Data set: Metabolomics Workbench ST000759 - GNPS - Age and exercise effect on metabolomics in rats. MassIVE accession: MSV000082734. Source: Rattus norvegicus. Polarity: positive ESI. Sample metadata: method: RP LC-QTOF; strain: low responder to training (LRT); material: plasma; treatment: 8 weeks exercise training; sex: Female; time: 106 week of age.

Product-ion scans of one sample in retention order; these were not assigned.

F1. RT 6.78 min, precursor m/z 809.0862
m/z:
809.0835,798.5124,797.5154,788.5980,787.6091,786.6030,783.5750,782.5687,761.5886,760.5861,750.5122,749.5109,724.5033,723.4962,674.5259,673.5187,626.5212,625.5168,599.5002,185.0762,184.0732,124.9995
Relative intensity:
245,75,79,36,30,36,356,412,338,414,37,135,40,61,57,70,31,120,42,43,1000,32

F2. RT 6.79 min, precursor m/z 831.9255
m/z:
812.6083,811.6030,810.5992,185.0768,184.0730
Relative intensity:
361,1000,700,44,377

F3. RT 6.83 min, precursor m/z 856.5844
m/z:
856.5789,811.5944,798.5933,797.5107,673.5210,651.5586,651.5354,513.2388,184.0769
Relative intensity:
1000,42,23,136,110,5,7,10,10

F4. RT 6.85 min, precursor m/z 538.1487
m/z:
521.1360,520.5066,505.1053,417.0339,415.0358,343.0154,342.0208,341.0193,328.9665,327.9643,326.9695,283.0495,282.0520,281.0508,267.0179,265.0182,264.2679,223.0779,221.0865,149.0612,148.0647,147.0668
Relative intensity:
680,81,860,416,85,159,62,33,193,69,92,1000,366,701,41,38,42,66,44,81,63,196

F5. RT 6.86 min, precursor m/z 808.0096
m/z:
788.6069,787.6038,786.5987,625.5137,185.0757,184.0733
Relative intensity:
496,1000,739,22,52,493

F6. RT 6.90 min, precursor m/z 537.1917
m/z:
520.1406,504.1086,416.0374,415.0359,342.0195,341.0195,327.9662,326.9660,282.0525,281.0518,266.0199,265.0206,224.0649,223.0643,222.0851,221.0845,208.0328,207.0320,148.0665,147.0655,73.0483
Relative intensity:
508,649,381,95,133,77,171,117,1000,830,35,37,22,27,59,68,23,31,76,166,26

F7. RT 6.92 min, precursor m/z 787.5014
m/z:
785.0945,604.5377,525.3743,524.3710,185.0755,184.9617,184.0730,125.0002,86.0979
Relative intensity:
171,22,41,30,372,30,1000,85,37

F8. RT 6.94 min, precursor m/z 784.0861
m/z:
781.5890,781.5491,780.5564,759.5624,758.5814,758.5475,721.4835,600.4932,185.0767,184.0723,125.0014
Relative intensity:
45,59,64,85,32,21,36,30,93,1000,21

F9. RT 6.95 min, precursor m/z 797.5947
m/z:
787.6066,786.6026,749.5092,628.5381,625.5154,603.5336,502.3304,184.0728
Relative intensity:
37,1000,142,69,98,33,27,379

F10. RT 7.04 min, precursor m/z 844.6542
m/z:
844.6558,786.6023,184.0733
Relative intensity:
229,1000,102

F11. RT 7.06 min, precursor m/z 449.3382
m/z:
449.3394,407.3827,366.1947,350.3404,59.0627
Relative intensity:
1000,28,17,71,569

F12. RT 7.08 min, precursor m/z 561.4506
m/z:
561.4556,544.4386,543.5054,543.4494,516.4748,477.3898,309.1709,291.1560,264.2611,249.1534,235.0975,232.9777,231.1426,225.1140,207.1135,207.1011,203.1329,151.0435,57.0779,57.0706
Relative intensity:
1000,11,17,17,11,167,26,132,15,34,11,11,45,28,9,58,16,10,11,8

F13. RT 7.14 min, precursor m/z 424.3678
m/z:
424.3694,407.3339,239.1487,195.1246,133.0867,89.0609,88.1120
Relative intensity:
745,523,1000,23,269,182,41

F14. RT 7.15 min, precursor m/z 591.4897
m/z:
591.4960,573.4971,499.4578,337.2579,291.2350,261.2220,201.2379
Relative intensity:
1000,168,16,13,16,8,10

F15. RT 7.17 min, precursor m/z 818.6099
m/z:
818.6081,814.6363,813.6063,812.6167,800.6652,764.5195,760.5856,759.5325,759.5010,758.5027,715.4653,635.5523,629.5450,575.5212,528.3555,506.3596,466.3508,465.3449,184.0732
Relative intensity:
1000,5,5,17,10,7,156,41,7,28,8,13,9,6,5,6,9,7,111

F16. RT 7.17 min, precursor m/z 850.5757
m/z:
791.5013,763.6058,762.6053,667.5130,184.0730
Relative intensity:
634,1000,130,53,952

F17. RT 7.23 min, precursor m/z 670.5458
m/z:
670.5403,653.5164,635.5281,635.5056,630.6279,453.3512,425.3339,411.3069,397.2892,385.2705,339.2850,325.2752,311.2415,293.2279,284.2626,251.2319,237.1626,159.1146,135.1132,131.0840
Relative intensity:
1000,159,26,80,24,12,28,38,54,71,45,604,80,33,28,12,18,15,20,16

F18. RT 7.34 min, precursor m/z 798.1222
m/z:
790.6233,789.6206,788.6152,785.6525,785.5879,784.5852,774.5643,762.6040,752.5296,751.5316,726.5142,725.5107,656.5701,628.5378,627.5368,624.5675,605.5565,602.5239,601.5215,185.0758,184.0730,146.9804
Relative intensity:
265,395,685,170,742,1000,34,222,96,195,100,145,182,80,101,41,49,53,74,84,707,37

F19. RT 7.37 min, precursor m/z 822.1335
m/z:
811.5959,810.5947,809.5910,808.5813,807.6328,788.6158,774.5787,774.5089,763.6018,762.6097,751.5192,650.5872,628.5462,627.5339,605.5428,506.3621,185.0769,184.0716
Relative intensity:
102,1000,46,21,27,167,129,23,471,36,119,147,24,95,37,21,23,281

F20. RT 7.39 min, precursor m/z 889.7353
m/z:
810.5927,790.6279,789.6206,788.6178,184.0733
Relative intensity:
25,45,55,1000,141

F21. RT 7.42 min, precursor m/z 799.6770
m/z:
799.6691,789.6230,788.6193,781.6603,751.5252,627.5361,392.2881,391.2861,184.0733
Relative intensity:
1000,6,103,13,12,8,6,7,277

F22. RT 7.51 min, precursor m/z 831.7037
m/z:
813.6835,773.6511,772.5027,648.5062,465.3447,184.0735
Relative intensity:
56,328,113,71,163,1000

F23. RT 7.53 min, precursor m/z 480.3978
m/z:
480.3991,414.2785,281.0428,250.1483,135.0259,98.0958,90.1175,90.0936,89.1166,88.1133
Relative intensity:
1000,50,83,20,22,24,41,59,350,851

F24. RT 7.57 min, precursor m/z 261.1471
m/z:
201.0611,160.0366,159.0317,141.0360,99.9921,99.9776,98.9743,88.1133
Relative intensity:
457,153,400,287,40,141,1000,76

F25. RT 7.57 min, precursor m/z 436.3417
m/z:
436.3433,419.3126,406.3111,391.2868,279.1548,261.1531,167.0327,149.0224,121.0312,113.1330,71.0844
Relative intensity:
1000,30,27,669,96,42,116,637,21,38,16

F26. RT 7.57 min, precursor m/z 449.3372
m/z:
449.3375,419.8073,419.3129,410.3055,350.3384,262.2520,222.0186,162.9467,59.0626
Relative intensity:
1000,15,257,36,19,17,24,21,632

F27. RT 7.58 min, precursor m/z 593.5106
m/z:
593.5151,575.5625,575.5084,339.2912,337.2740,313.2745,311.2673,263.2341,245.2258,239.2319,123.1174,88.1119,59.0624
Relative intensity:
1000,59,999,56,417,681,102,25,69,29,21,36,23

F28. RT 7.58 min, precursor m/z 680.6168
m/z:
663.4539,607.3923,551.3292,495.2670,439.2034
Relative intensity:
1000,389,252,189,52

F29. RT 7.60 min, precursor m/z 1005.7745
m/z:
1005.7784,615.4963,413.2672
Relative intensity:
371,1000,218

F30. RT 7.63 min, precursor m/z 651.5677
m/z:
651.5660,633.6311,621.4542,616.5502,616.5154,601.5308,564.4066,534.5345,339.2879,337.2829,335.2615,313.2570,296.2888,261.1173,184.0751,135.0814,88.1139,59.0621
Relative intensity:
1000,16,8,12,24,46,22,15,25,12,12,11,5,47,13,6,9,153

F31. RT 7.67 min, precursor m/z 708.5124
m/z:
708.5092,690.6534,667.2376,663.4543,607.3889,567.5643,551.3300,495.2682,439.1988,88.1127
Relative intensity:
1000,19,22,572,255,30,156,120,21,17

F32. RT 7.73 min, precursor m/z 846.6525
m/z:
846.6435,788.6686,787.6721,787.5694,184.0731
Relative intensity:
960,1000,48,24,254

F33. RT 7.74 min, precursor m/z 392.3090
m/z:
280.1645,279.1620,262.1524,168.0366,167.0337,150.0263,149.0229,113.1320,71.0865,57.0723
Relative intensity:
70,39,29,65,139,494,1000,20,33,24

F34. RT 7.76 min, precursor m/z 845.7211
m/z:
787.6712,786.5969,758.5685,184.0725
Relative intensity:
1000,20,29,182

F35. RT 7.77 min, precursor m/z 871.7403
m/z:
871.7403,813.6866,184.0732
Relative intensity:
184,1000,156

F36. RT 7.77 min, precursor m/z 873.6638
m/z:
873.6661,843.6478,835.6713,815.6902,814.6871,786.6020,185.0756,184.0723
Relative intensity:
253,54,44,1000,118,161,27,141

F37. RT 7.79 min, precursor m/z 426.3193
m/z:
426.3195,417.3146,411.3197,409.3738,409.3429,404.3235,387.7786,307.2049,264.2697,262.2617,222.0193,184.0794,184.0700,162.9459,136.9306,118.9210,88.1140,86.0980
Relative intensity:
1000,132,14,7,8,17,9,18,101,16,38,6,10,121,5,6,8,11

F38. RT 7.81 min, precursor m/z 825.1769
m/z:
825.1710,820.1739,819.6519,814.6896,813.6852,813.6165,812.6123,809.6516,795.6390,777.5994,776.5947,766.5552,653.6025,652.6045,630.6182,613.6057,612.6080,185.0772,184.0731
Relative intensity:
878,20,73,944,1000,78,78,23,33,222,320,92,106,174,22,29,21,23,448

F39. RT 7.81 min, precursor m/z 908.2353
m/z:
908.2386,905.3159,878.1136,850.6667,849.6893,849.6572,836.6982,835.6688,813.3519,519.1363,503.0972,445.1202,429.0897,415.0413,371.1016,355.0724,341.0203,297.0833,281.0540,266.9999,250.9709,223.0592
Relative intensity:
1000,11,17,7,7,9,8,18,7,24,11,150,118,7,205,177,66,17,45,24,8,20

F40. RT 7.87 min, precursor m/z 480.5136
m/z:
480.5139,463.4517,420.8093,420.3154,284.3007,284.2829,281.0457,256.2661,228.2270,113.0595,90.1212,89.1149,88.1130
Relative intensity:
1000,20,8,35,9,6,8,13,7,8,19,56,164

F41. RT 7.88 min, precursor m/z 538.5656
m/z:
538.5691,521.5285,521.4993,477.3045,265.2583,195.2100,59.0631
Relative intensity:
1000,224,84,80,60,68,349

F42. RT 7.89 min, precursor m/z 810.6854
m/z:
792.6731,751.5786,751.5311,669.6129,648.6323,630.6183,627.5854,627.5361,612.6065,605.5533,282.2804,264.2697,184.0734
Relative intensity:
1000,122,67,99,54,438,70,41,126,22,22,171,448

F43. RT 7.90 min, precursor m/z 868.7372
m/z:
868.7292,810.6004,809.5563,792.6765,630.6158,184.0729
Relative intensity:
619,1000,26,75,25,128

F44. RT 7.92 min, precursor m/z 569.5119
m/z:
569.5104,551.5016,313.2767,313.2595,156.1019
Relative intensity:
90,1000,171,22,21

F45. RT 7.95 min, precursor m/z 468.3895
m/z:
468.3858,451.4415,451.3568,415.2994,283.1756,239.1423,195.1273,177.1143,133.0856,89.0599,88.1153
Relative intensity:
1000,19,235,24,606,26,33,63,117,67,14

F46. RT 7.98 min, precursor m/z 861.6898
m/z:
861.6810,831.6444,824.6577,823.6995,823.6653,803.6926,802.6857,802.6111,801.5452,764.5955,760.5875,678.6158,678.5599,185.0786,184.0736
Relative intensity:
1000,43,6,8,23,310,39,124,7,18,15,56,8,9,41

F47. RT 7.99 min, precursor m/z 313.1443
m/z:
313.1424,257.2440,240.1257,239.0726,205.0862,149.0221,123.0780,91.0555,88.1131,65.0435,59.0618
Relative intensity:
481,33,52,31,353,1000,30,840,48,63,26

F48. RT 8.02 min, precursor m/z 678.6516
m/z:
678.6512,661.5771,661.4407,661.4228,660.6211,643.5677,614.5888,580.5411,580.5204,341.3084,291.2362,100.1133,88.1138,59.0631
Relative intensity:
1000,20,125,30,120,49,29,71,56,7,7,12,66,123

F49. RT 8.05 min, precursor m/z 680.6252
m/z:
663.4539,662.6096,607.3925,551.3320,495.2693,439.2063,369.3513,59.0624
Relative intensity:
1000,30,320,218,157,36,22,121

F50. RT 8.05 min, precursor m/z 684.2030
m/z:
684.2044,489.0554,475.0042,445.1192,429.0903,400.9861,355.0717,341.0196,324.9884,295.1043,281.0523,267.0002,221.0847,207.0325,147.0655,73.0483
Relative intensity:
1000,20,13,12,467,39,203,284,14,21,60,40,87,47,25,11

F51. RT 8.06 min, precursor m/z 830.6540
m/z:
824.6689,823.6675,771.4973,668.6555,650.6457,647.5046,632.6342,318.3000,300.2910,282.2813,184.0728
Relative intensity:
47,33,46,1000,412,24,43,23,20,28,68

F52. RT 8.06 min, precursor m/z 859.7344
m/z:
859.7408,801.6879,184.0733
Relative intensity:
188,1000,178

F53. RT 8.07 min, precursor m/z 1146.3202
m/z:
1146.3315,1111.3251,1111.2839,873.1917,849.6583,836.6950,836.1890,835.6665,824.6591,823.6732,808.5811,577.1366,503.1107,445.1381,445.1138,429.0953,429.0822,371.1003,355.0683,341.0200,281.0533,104.1131
Relative intensity:
1000,18,100,21,10,25,22,41,83,206,10,21,49,12,102,41,39,100,76,42,31,13

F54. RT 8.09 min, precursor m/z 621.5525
m/z:
621.5482,603.5903,603.5394,585.5712,573.5776,413.2562,341.3057,339.2885,337.2701,281.2645,280.2634,265.2660,263.2567,262.2553
Relative intensity:
309,1000,567,57,36,21,85,112,112,35,54,33,200,248

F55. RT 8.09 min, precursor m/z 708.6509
m/z:
708.6508,691.4548,667.2419,663.4595,631.5437,607.3954,603.5930,593.5006,551.3372,495.2668,495.2453,439.1976,409.3161,100.1135,88.1116,59.0660
Relative intensity:
1000,56,18,376,35,142,78,34,108,54,16,44,21,47,758,30

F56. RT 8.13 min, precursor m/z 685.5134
m/z:
685.5179,668.5920,640.6124,622.6214,430.0849,429.0791,420.3184,400.9837,356.0695,342.0164,341.0221,317.1790,282.0631,221.0850
Relative intensity:
1000,10,9,7,24,20,16,7,11,14,22,9,8,11

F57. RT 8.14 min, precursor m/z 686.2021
m/z:
686.2017,490.0437,431.0859,430.0921,429.0907,420.8235,402.9868,401.9934,357.0729,356.0785,355.0762,343.0171,342.0226,341.0187,295.1010,283.0520,282.0548,281.0507,267.0013,221.0854,209.0278,147.0667
Relative intensity:
1000,13,149,63,73,13,9,11,42,10,31,75,52,71,11,13,14,13,18,34,17,20

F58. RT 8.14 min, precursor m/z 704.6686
m/z:
704.6644,702.2921,687.5575,687.4675,669.5777,628.6283,628.6017,584.4000,399.3210,383.3674,370.3546,369.3542,336.2271,335.2233,318.2142,185.0780,184.0753,102.1277,59.0627
Relative intensity:
1000,7,31,14,14,13,33,25,5,15,45,55,19,22,14,11,82,8,91

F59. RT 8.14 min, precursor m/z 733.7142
m/z:
733.7128,715.6087,646.6019,634.5875,628.6058,616.5978,592.5841,553.4618,548.3275,421.3224,420.3208,413.2780,342.3071,314.2835,314.2691,313.2774,264.2745,262.2482,185.0765,184.0727,88.1132,59.0686
Relative intensity:
1000,63,29,59,417,160,228,54,41,219,90,36,22,71,26,171,19,52,32,210,363,18

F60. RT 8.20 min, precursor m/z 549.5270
m/z:
532.4839,476.4206,475.4171,420.3574,419.3543,219.1742,205.1227,168.0736,167.0703,164.1143,163.1117,150.0632,149.0598,108.0529,107.0494
Relative intensity:
202,1000,171,830,250,26,27,64,199,22,48,132,351,43,168

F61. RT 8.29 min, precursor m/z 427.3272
m/z:
427.3292,418.8319,418.3222,400.1891,376.3901,344.9830,340.1955,315.2555,297.2449,295.2025,264.2689,222.0333,222.0169,203.1260,185.1208,184.0756,162.9455,136.9317,123.0818,118.9233,104.1068,86.1013
Relative intensity:
1000,12,265,16,19,22,14,10,13,27,120,6,42,6,33,32,148,17,9,23,14,7

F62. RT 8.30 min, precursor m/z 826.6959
m/z:
816.7061,815.7007,778.6102,654.6159,184.0730
Relative intensity:
32,1000,234,99,228

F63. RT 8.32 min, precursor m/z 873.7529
m/z:
873.7559,815.7024,786.6015,184.0731
Relative intensity:
238,1000,39,160
